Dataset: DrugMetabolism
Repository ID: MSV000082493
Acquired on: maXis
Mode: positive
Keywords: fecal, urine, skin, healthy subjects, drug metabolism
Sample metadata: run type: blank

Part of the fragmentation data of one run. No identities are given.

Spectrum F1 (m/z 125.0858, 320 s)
115.9622 [100%]

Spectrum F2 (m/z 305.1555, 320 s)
212.2449 [10%]
218.8701 [5%]
247.0517 [6%]
259.1161 [7%]
263.0123 [5%]
265.0012 [6%]
303.1384 [15%]
305.1569 [100%]

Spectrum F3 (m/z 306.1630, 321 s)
149.0958 [96%]
177.0173 [65%]
187.0938 [81%]
196.9532 [85%]
221.0684 [100%]
287.1189 [69%]
306.1643 [100%]

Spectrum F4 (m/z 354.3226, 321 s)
76.9966 [7%]
95.0103 [21%]
97.0945 [9%]
101.0327 [7%]
107.0467 [8%]
107.0575 [9%]
111.0582 [7%]
131.0812 [7%]
131.0942 [8%]
135.0806 [8%]
145.1015 [14%]
147.0826 [7%]
226.1021 [7%]
245.2306 [7%]
255.1668 [12%]
271.0001 [8%]
295.0788 [7%]
296.2784 [22%]
308.9039 [6%]
312.7204 [6%]
313.2977 [26%]
319.3095 [9%]
331.3024 [100%]
331.9095 [7%]
335.1442 [7%]
350.3271 [8%]
352.3191 [8%]
354.3175 [36%]

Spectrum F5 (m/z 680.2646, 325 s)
337.1069 [44%]
338.1066 [11%]
339.1074 [2%]
365.1370 [100%]
366.1388 [23%]
367.1412 [6%]
677.4737 [2%]

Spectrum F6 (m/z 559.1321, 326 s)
104.9911 [2%]
191.0198 [3%]
223.0593 [4%]
224.0590 [2%]
225.0574 [4%]
226.0613 [2%]
227.0476 [2%]
283.0282 [1%]
298.3539 [2%]
301.0473 [2%]
301.0858 [2%]
302.0515 [2%]
317.2032 [2%]
338.1091 [1%]
357.0815 [4%]
362.0599 [2%]
363.1819 [3%]
371.0771 [1%]
371.1047 [2%]
373.1016 [5%]
408.9211 [1%]
417.3291 [1%]
431.3457 [1%]
517.2037 [2%]
536.8380 [1%]
551.8986 [2%]
557.3629 [2%]
559.1302 [100%]

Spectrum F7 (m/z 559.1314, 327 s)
167.0536 [1%]
191.0673 [1%]
223.0649 [5%]
224.0667 [1%]
225.0621 [3%]
226.0421 [3%]
240.9027 [1%]
299.0655 [1%]
300.0181 [1%]
301.0603 [2%]
302.0419 [1%]
352.2549 [1%]
356.7972 [2%]
357.0727 [3%]
358.0621 [3%]
368.2143 [2%]
371.1002 [5%]
373.1014 [6%]
375.0967 [1%]
403.0135 [2%]
444.9464 [2%]
447.1130 [1%]
512.1633 [1%]
551.2455 [2%]
554.4202 [2%]
556.4551 [1%]
557.4673 [3%]
559.1307 [100%]

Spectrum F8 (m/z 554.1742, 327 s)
149.0887 [5%]
153.0411 [7%]
170.1941 [7%]
207.0345 [6%]
223.0619 [24%]
225.0548 [8%]
267.0041 [13%]
281.0498 [13%]
285.0097 [18%]
286.0130 [7%]
297.1090 [8%]
298.3469 [6%]
299.0583 [24%]
300.0609 [13%]
301.0546 [5%]
324.2183 [6%]
355.0685 [49%]
356.0725 [12%]
357.0663 [16%]
371.1022 [15%]
372.1003 [15%]
373.0981 [26%]
393.2614 [5%]
511.2105 [9%]
550.6309 [36%]
551.5800 [7%]
551.6306 [100%]
552.6417 [19%]

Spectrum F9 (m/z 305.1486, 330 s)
145.9638 [79%]
236.8899 [92%]
248.1637 [100%]
288.0395 [79%]

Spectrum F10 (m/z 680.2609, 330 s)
337.1059 [45%]
338.1053 [7%]
339.1069 [3%]
365.1363 [100%]
366.1424 [18%]

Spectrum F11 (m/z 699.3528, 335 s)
87.0407 [5%]
135.9780 [5%]
175.1221 [8%]
243.0141 [5%]
245.0059 [4%]
269.0767 [4%]
275.1534 [8%]
281.9702 [5%]
287.0188 [7%]
299.0524 [9%]
312.9013 [4%]
337.1024 [100%]
338.1056 [19%]
345.0213 [5%]
365.1367 [6%]
372.1096 [5%]
382.1891 [4%]
385.1765 [4%]
425.2133 [4%]
495.7352 [7%]
513.1776 [4%]
603.4194 [4%]
616.0153 [4%]
661.4510 [5%]
685.6421 [6%]
696.1172 [7%]
696.7825 [4%]
697.1208 [17%]

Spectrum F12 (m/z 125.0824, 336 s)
98.0742 [45%]
106.0608 [50%]
115.9623 [100%]
117.9409 [43%]

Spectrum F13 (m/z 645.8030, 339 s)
87.0385 [4%]
108.0812 [11%]
115.0712 [6%]
117.0874 [18%]
137.0089 [3%]
137.0912 [3%]
166.1330 [4%]
175.1186 [2%]
183.1013 [5%]
195.1503 [4%]
224.1186 [4%]
233.1773 [8%]
236.9976 [3%]
289.1982 [3%]
305.1724 [3%]
317.9535 [3%]
318.1723 [4%]
333.1863 [2%]
335.1666 [3%]
337.1052 [100%]
359.2587 [4%]
365.1419 [4%]
381.2585 [3%]
641.9287 [3%]
643.4380 [7%]
643.5836 [16%]
643.7522 [6%]
644.0891 [4%]

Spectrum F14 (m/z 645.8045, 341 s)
108.0806 [6%]
115.0708 [6%]
117.0863 [9%]
118.0903 [3%]
121.0101 [6%]
123.0464 [3%]
137.0987 [3%]
157.1226 [3%]
175.1309 [6%]
193.0617 [4%]
239.0314 [3%]
268.1730 [4%]
292.2091 [3%]
299.9630 [3%]
337.1073 [100%]
378.1240 [3%]
393.2977 [3%]
470.9421 [3%]
475.4030 [3%]
509.0317 [3%]
542.4363 [3%]
562.8639 [4%]
581.1411 [3%]
643.1028 [3%]
643.1446 [3%]
643.5823 [10%]
643.6286 [5%]
644.1053 [4%]

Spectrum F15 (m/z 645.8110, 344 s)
77.0528 [5%]
82.9380 [4%]
87.0446 [8%]
99.0757 [8%]
108.0790 [30%]
115.0725 [10%]
117.0866 [19%]
121.0091 [4%]
133.0852 [4%]
137.1024 [4%]
175.1252 [20%]
187.9010 [4%]
204.1531 [4%]
219.1814 [4%]
224.1620 [4%]
233.1781 [9%]
264.2791 [4%]
289.2090 [5%]
291.2311 [4%]
309.2310 [7%]
337.1037 [100%]
407.2877 [5%]
475.1857 [5%]
530.2938 [4%]
642.5510 [4%]
643.4201 [4%]
643.5875 [12%]
644.0037 [6%]

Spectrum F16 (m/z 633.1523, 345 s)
108.0835 [4%]
124.0778 [5%]
166.1306 [4%]
179.1140 [4%]
257.2310 [5%]
267.0212 [3%]
299.0593 [6%]
301.0569 [4%]
335.1783 [3%]
337.1122 [3%]
355.0537 [4%]
356.0760 [4%]
357.0677 [7%]
358.2292 [3%]
360.0432 [4%]
371.0963 [6%]
372.1000 [3%]
373.1002 [8%]
380.7418 [3%]
388.7211 [3%]
391.1097 [3%]
429.1015 [4%]
445.1104 [3%]
488.3344 [3%]
530.6017 [4%]
629.2811 [4%]
629.7417 [3%]
633.1510 [100%]

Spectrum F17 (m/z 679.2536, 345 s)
337.1054 [49%]
338.1038 [8%]
365.1362 [100%]
366.1408 [23%]
367.1472 [6%]

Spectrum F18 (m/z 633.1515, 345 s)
83.0825 [2%]
86.0909 [1%]
99.0380 [1%]
215.1248 [2%]
223.0615 [5%]
247.8324 [1%]
285.0087 [1%]
287.0115 [1%]
297.0782 [2%]
300.0573 [2%]
337.1067 [2%]
355.0680 [3%]
356.0689 [5%]
357.0632 [3%]
358.0661 [2%]
371.1061 [4%]
372.1038 [2%]
373.0973 [8%]
374.1033 [2%]
375.1017 [2%]
431.0883 [3%]
431.9722 [1%]
447.1186 [1%]
590.5395 [1%]
596.1819 [1%]
631.2272 [1%]
631.4502 [1%]
633.1499 [100%]

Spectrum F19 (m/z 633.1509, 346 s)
115.0667 [5%]
117.0897 [5%]
133.9723 [6%]
168.1109 [11%]
215.1425 [5%]
225.0574 [5%]
239.1379 [5%]
245.1754 [5%]
245.9722 [5%]
267.2589 [5%]
293.1311 [6%]
295.1305 [5%]
322.1320 [7%]
337.1095 [6%]
356.0706 [7%]
359.0568 [5%]
362.0860 [5%]
371.1006 [10%]
372.1019 [8%]
373.1002 [18%]
409.2729 [7%]
447.1119 [5%]
455.9706 [6%]
629.7556 [6%]
630.9390 [5%]
631.3635 [7%]
631.5867 [6%]
633.1487 [100%]

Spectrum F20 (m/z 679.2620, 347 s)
267.1772 [2%]
337.0631 [3%]
337.1042 [37%]
338.1071 [14%]
365.1368 [100%]
366.1414 [19%]
367.1401 [4%]

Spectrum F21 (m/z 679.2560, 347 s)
337.1054 [39%]
338.1095 [14%]
365.0709 [2%]
365.1357 [100%]
366.1371 [21%]
367.1430 [3%]

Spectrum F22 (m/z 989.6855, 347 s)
85.0978 [4%]
130.0903 [5%]
175.1308 [5%]
193.0802 [5%]
215.0752 [4%]
239.0789 [5%]
265.0931 [6%]
337.1124 [5%]
339.1100 [3%]
366.1342 [4%]
385.2235 [5%]
395.3750 [4%]
413.2280 [4%]
505.3300 [6%]
538.4465 [4%]
538.8308 [4%]
621.4142 [6%]
681.6363 [5%]
730.9692 [5%]
732.6996 [7%]
833.0145 [5%]
888.0220 [4%]
910.1450 [5%]
982.4359 [5%]
985.7278 [5%]
986.7416 [5%]
987.2019 [10%]
989.6836 [100%]

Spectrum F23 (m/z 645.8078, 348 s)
87.0399 [6%]
99.0845 [6%]
101.0903 [7%]
108.0842 [17%]
115.0695 [7%]
117.0876 [53%]
133.0800 [4%]
137.1046 [5%]
157.1169 [6%]
166.1278 [14%]
173.1160 [7%]
175.1345 [19%]
176.1321 [6%]
195.1482 [10%]
233.1711 [20%]
253.1900 [4%]
257.1598 [5%]
262.1898 [8%]
291.2202 [13%]
337.1048 [100%]
339.1308 [4%]
349.2599 [8%]
367.2598 [4%]
425.3059 [5%]
465.3439 [7%]
483.3518 [6%]
643.5866 [16%]
644.0167 [6%]

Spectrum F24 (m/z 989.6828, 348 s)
157.1038 [5%]
204.1238 [4%]
227.0489 [3%]
259.1293 [4%]
323.1545 [3%]
337.1070 [5%]
366.1389 [4%]
460.8193 [4%]
494.8880 [4%]
604.3867 [3%]
621.4410 [3%]
621.6714 [4%]
680.4539 [4%]
739.4891 [5%]
808.1309 [5%]
825.6953 [3%]
851.3230 [5%]
870.6229 [3%]
888.0878 [4%]
910.0978 [5%]
960.6678 [4%]
985.7040 [5%]
986.7144 [5%]
987.0648 [3%]
987.1888 [4%]
987.5662 [3%]
987.7180 [10%]
989.6820 [100%]

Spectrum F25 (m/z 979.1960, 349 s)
99.0771 [37%]
101.0921 [33%]
115.0734 [33%]
117.0876 [70%]
157.1180 [36%]
175.1311 [56%]
186.1226 [47%]
215.1399 [51%]
215.1670 [19%]
233.1741 [44%]
244.1651 [98%]
264.1765 [21%]
273.1888 [100%]
293.2078 [24%]
302.2094 [74%]
302.7105 [21%]
331.2292 [30%]
389.2679 [33%]
418.2928 [24%]
447.2955 [34%]
503.3364 [19%]
621.4160 [29%]
679.4655 [25%]
737.4979 [32%]
795.5369 [35%]
853.5804 [19%]
912.6229 [21%]
969.6798 [20%]

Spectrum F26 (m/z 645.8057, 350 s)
89.0567 [8%]
108.0802 [16%]
115.0762 [8%]
117.0878 [13%]
117.1054 [5%]
133.0836 [7%]
137.1040 [7%]
166.1255 [11%]
171.0198 [4%]
175.1357 [17%]
204.1514 [5%]
215.0174 [4%]
215.1585 [5%]
219.1971 [4%]
233.1768 [25%]
234.1126 [5%]
262.7038 [4%]
291.2123 [12%]
319.7645 [4%]
337.1064 [100%]
391.3064 [4%]
483.3560 [6%]
599.4665 [5%]
642.4323 [19%]
642.9166 [7%]
643.4261 [4%]
643.5845 [16%]
643.9203 [10%]

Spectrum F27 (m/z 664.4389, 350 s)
99.0714 [47%]
117.0741 [27%]
157.0986 [26%]
171.0142 [40%]
175.1297 [41%]
213.1033 [25%]
215.1641 [28%]
228.8198 [30%]
232.1291 [28%]
248.1598 [35%]
263.1575 [30%]
264.2726 [24%]
302.2062 [45%]
337.1063 [34%]
350.2648 [34%]
351.1322 [30%]
351.2243 [44%]
352.2245 [30%]
365.1378 [55%]
389.2569 [26%]
409.2325 [25%]
438.8010 [28%]
448.2921 [28%]
467.8141 [28%]
551.3189 [27%]
662.4548 [25%]
662.6100 [39%]
664.4374 [100%]

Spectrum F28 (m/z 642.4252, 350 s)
79.0594 [11%]
87.0398 [19%]
99.0762 [39%]
101.0930 [12%]
108.0821 [22%]
115.0734 [18%]
117.0875 [59%]
118.0892 [16%]
137.0551 [9%]
137.1044 [16%]
166.1230 [36%]
175.1336 [41%]
183.2121 [14%]
195.1478 [18%]
233.1759 [18%]
281.2523 [12%]
311.2932 [10%]
313.1558 [9%]
337.1099 [16%]
338.1097 [9%]
341.3450 [11%]
504.4873 [10%]
617.4014 [10%]
638.4011 [12%]
638.9572 [12%]
639.3286 [11%]
639.6074 [17%]
642.4235 [100%]

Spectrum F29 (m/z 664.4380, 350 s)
87.0398 [33%]
117.0852 [60%]
137.1061 [66%]
166.1247 [38%]
198.9932 [33%]
203.0903 [33%]
228.8235 [80%]
311.2895 [50%]
337.1012 [92%]
349.2473 [47%]
364.8014 [35%]
365.1454 [36%]
380.2460 [50%]
389.2475 [37%]
409.7666 [44%]
438.7957 [36%]
439.3099 [34%]
467.8102 [94%]
495.3346 [35%]
496.8197 [66%]
506.3391 [45%]
551.3040 [66%]
576.3668 [38%]
583.3901 [44%]
641.9396 [51%]
661.9681 [36%]
662.6033 [47%]
664.4337 [100%]

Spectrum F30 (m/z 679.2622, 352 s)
337.1028 [45%]
338.1078 [11%]
365.1353 [100%]
366.1376 [25%]
367.1410 [7%]

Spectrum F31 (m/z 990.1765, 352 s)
115.0699 [3%]
142.0964 [3%]
239.1317 [2%]
281.2460 [3%]
287.1816 [3%]
337.1030 [4%]
352.8167 [3%]
378.2910 [3%]
389.2553 [3%]
447.3665 [4%]
455.2122 [2%]
563.3808 [4%]
619.4023 [3%]
757.0886 [3%]
786.9711 [3%]
922.6107 [3%]
955.6686 [3%]
968.5751 [3%]
972.2896 [3%]
979.3170 [3%]
985.7928 [3%]
986.7178 [3%]
987.1942 [3%]
987.7154 [3%]
987.7887 [3%]
988.1971 [3%]
988.6608 [10%]
990.1835 [100%]

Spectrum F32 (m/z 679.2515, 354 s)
337.1046 [39%]
338.1071 [9%]
365.1366 [100%]
366.1410 [23%]
367.1418 [3%]

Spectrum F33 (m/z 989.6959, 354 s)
101.0862 [3%]
150.0727 [3%]
157.0798 [4%]
157.1003 [6%]
223.1575 [4%]
227.1698 [3%]
261.1043 [3%]
264.1820 [7%]
337.1063 [12%]
338.1096 [4%]
366.1635 [3%]
406.6963 [4%]
456.3109 [3%]
508.3487 [4%]
600.7881 [3%]
602.5383 [3%]
650.9650 [3%]
795.5422 [6%]
795.5798 [4%]
843.5692 [3%]
854.3371 [3%]
904.7487 [3%]
982.8672 [3%]
986.4998 [3%]
986.7503 [4%]
987.1927 [4%]
987.7288 [12%]
989.6835 [100%]

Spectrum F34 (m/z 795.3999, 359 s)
101.0914 [9%]
115.0881 [5%]
117.0868 [21%]
124.0826 [4%]
124.1156 [5%]
133.0812 [4%]
164.0103 [5%]
173.1393 [10%]
175.1312 [27%]
177.1062 [5%]
195.0951 [7%]
233.1695 [6%]
234.1393 [4%]
243.1717 [6%]
333.1969 [5%]
337.1066 [100%]
338.1089 [37%]
339.1039 [7%]
349.2417 [5%]
365.1313 [8%]
430.8498 [5%]
474.3555 [5%]
481.2841 [5%]
602.3110 [5%]
630.5410 [4%]
721.4737 [5%]
751.4897 [4%]
793.6378 [5%]

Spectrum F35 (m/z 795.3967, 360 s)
97.0949 [8%]
115.0688 [8%]
115.1079 [21%]
117.0894 [34%]
133.0869 [11%]
173.1532 [21%]
174.1531 [7%]
175.1314 [20%]
233.1737 [21%]
291.2296 [8%]
321.7022 [6%]
330.9095 [6%]
337.1043 [100%]
338.1050 [35%]
341.1485 [7%]
351.2220 [6%]
361.1611 [6%]
365.1333 [8%]
370.2502 [9%]
391.2669 [7%]
414.0174 [7%]
439.8946 [7%]
482.2839 [6%]
521.3203 [7%]
639.4669 [6%]
726.9174 [7%]
738.5174 [9%]
793.3972 [8%]

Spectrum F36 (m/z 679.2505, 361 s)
337.1052 [60%]
338.1098 [11%]
365.1355 [100%]
365.1819 [2%]
366.1358 [20%]

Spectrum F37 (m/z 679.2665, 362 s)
117.0912 [2%]
337.1055 [58%]
338.1079 [15%]
365.1366 [100%]
366.1401 [29%]
367.1447 [2%]
677.4503 [4%]

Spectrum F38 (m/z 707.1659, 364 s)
83.0828 [4%]
130.0622 [4%]
168.0628 [5%]
223.0588 [10%]
224.0651 [5%]
288.9853 [3%]
298.0812 [6%]
301.0735 [5%]
310.3076 [4%]
310.9880 [3%]
320.2680 [6%]
337.1075 [10%]
344.9753 [4%]
355.0660 [9%]
357.0628 [5%]
365.1372 [100%]
366.1388 [29%]
367.1461 [8%]
372.0963 [5%]
373.1052 [9%]
421.2344 [4%]
431.0964 [4%]
445.1292 [7%]
446.1304 [5%]
598.8943 [4%]
695.1458 [3%]
704.5397 [6%]
707.1680 [91%]

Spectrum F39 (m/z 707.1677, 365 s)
83.0811 [3%]
117.0908 [4%]
149.0469 [4%]
223.0606 [9%]
224.0679 [3%]
286.0233 [3%]
337.1094 [8%]
338.1072 [4%]
355.0751 [5%]
356.0675 [6%]
357.0691 [4%]
365.1365 [100%]
366.1400 [12%]
367.1487 [2%]
370.7102 [2%]
371.0957 [6%]
372.1093 [12%]
373.1027 [4%]
409.2668 [3%]
430.0871 [4%]
431.0768 [8%]
445.1126 [3%]
446.1235 [5%]
447.1216 [9%]
447.2522 [2%]
641.1845 [3%]
704.2250 [4%]
707.1701 [91%]

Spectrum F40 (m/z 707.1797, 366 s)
287.1359 [4%]
325.1928 [3%]
337.1133 [6%]
338.1164 [3%]
356.0692 [4%]
358.0660 [3%]
361.0273 [5%]
365.0538 [4%]
365.1372 [100%]
366.1395 [39%]
367.0571 [3%]
367.1339 [3%]
371.0946 [6%]
372.1028 [3%]
375.0901 [3%]
391.3580 [4%]
393.2160 [4%]
429.0902 [3%]
447.1170 [6%]
484.2810 [3%]
569.0471 [3%]
570.6356 [3%]
626.7324 [3%]
648.1031 [5%]
662.9749 [3%]
695.4733 [3%]
705.5131 [3%]
705.5993 [6%]

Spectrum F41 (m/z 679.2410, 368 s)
337.1050 [52%]
338.1071 [8%]
365.1353 [100%]
366.1372 [17%]
367.1501 [3%]
467.2916 [3%]

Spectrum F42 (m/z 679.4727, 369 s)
337.1041 [41%]
338.1082 [8%]
339.1117 [3%]
365.1360 [100%]
366.1396 [19%]
367.1443 [4%]

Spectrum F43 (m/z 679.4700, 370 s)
267.1815 [2%]
337.1033 [43%]
338.1086 [8%]
365.1355 [100%]
366.1392 [23%]
367.1462 [3%]

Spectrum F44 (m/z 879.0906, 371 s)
87.0404 [20%]
168.1006 [20%]
173.0741 [15%]
175.1068 [15%]
175.1260 [14%]
192.1903 [17%]
217.1030 [17%]
221.1508 [16%]
253.2164 [32%]
256.1575 [18%]
269.2844 [15%]
281.2469 [22%]
298.3321 [20%]
337.1023 [26%]
348.2935 [16%]
410.2295 [15%]
463.3871 [21%]
555.2732 [18%]
600.4167 [16%]
800.0358 [18%]
822.5688 [16%]
852.9739 [15%]
875.7607 [17%]
876.1102 [37%]
876.6162 [16%]
876.7126 [25%]
877.1070 [22%]
879.0923 [100%]

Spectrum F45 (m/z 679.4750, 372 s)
228.8152 [2%]
269.2432 [2%]
337.1038 [46%]
338.1092 [11%]
351.2251 [3%]
365.1366 [100%]
366.1376 [19%]
367.1416 [4%]
380.2557 [3%]
677.1232 [2%]
677.4592 [2%]

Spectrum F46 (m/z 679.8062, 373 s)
157.1006 [4%]
186.1223 [2%]
247.8261 [4%]
302.2060 [3%]
337.1049 [46%]
338.1061 [9%]
365.1355 [100%]
366.1382 [21%]
367.1453 [5%]
437.7756 [2%]
467.2995 [2%]
496.3283 [3%]
505.3327 [2%]
545.3694 [3%]
603.4155 [2%]

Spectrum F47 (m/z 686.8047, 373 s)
100.0765 [9%]
108.0819 [9%]
123.1119 [9%]
159.1099 [10%]
162.0855 [12%]
175.1333 [15%]
176.1241 [8%]
203.0893 [11%]
213.7839 [12%]
233.1739 [18%]
247.8319 [11%]
273.1931 [9%]
282.2787 [9%]
305.8793 [9%]
311.3018 [9%]
339.1020 [10%]
366.1547 [10%]
398.9856 [9%]
409.2606 [12%]
524.3646 [14%]
525.3514 [9%]
583.3118 [10%]
583.3868 [11%]
596.8947 [10%]
600.4411 [10%]
679.8215 [9%]
682.9684 [9%]
686.7988 [100%]

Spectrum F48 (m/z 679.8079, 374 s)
215.1422 [3%]
337.1053 [51%]
338.1089 [11%]
365.1362 [100%]
366.1413 [23%]
367.1392 [4%]
380.2461 [3%]
389.2523 [4%]
409.2596 [2%]
438.3136 [2%]
467.3080 [3%]
496.3263 [2%]
677.4451 [3%]

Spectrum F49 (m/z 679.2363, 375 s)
115.0707 [2%]
117.0957 [2%]
215.1450 [5%]
244.1651 [3%]
248.1656 [4%]
337.1039 [56%]
338.1119 [10%]
365.1365 [100%]
366.1397 [23%]
367.1441 [3%]
438.2874 [3%]
677.4562 [2%]

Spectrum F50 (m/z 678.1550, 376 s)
99.0753 [2%]
175.1270 [2%]
273.1852 [2%]
337.1043 [52%]
338.1061 [10%]
365.1351 [100%]
366.1382 [17%]
409.2680 [3%]
438.2980 [3%]
466.2975 [3%]
467.3062 [3%]
554.3685 [2%]

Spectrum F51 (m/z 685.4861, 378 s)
99.0742 [43%]
115.0686 [49%]
175.0871 [43%]
213.1184 [36%]
233.1789 [32%]
239.2120 [47%]
247.1225 [41%]
253.8470 [35%]
261.1324 [53%]
282.2834 [32%]
289.0923 [47%]
302.2108 [43%]
315.8735 [41%]
337.1057 [100%]
337.1563 [38%]
339.1125 [47%]
340.1138 [57%]
365.1397 [58%]
367.1312 [35%]
370.1046 [32%]
380.2263 [42%]
380.7518 [41%]
431.0849 [36%]
444.2576 [54%]
457.1934 [38%]
472.2745 [39%]
679.4584 [55%]
680.8340 [34%]
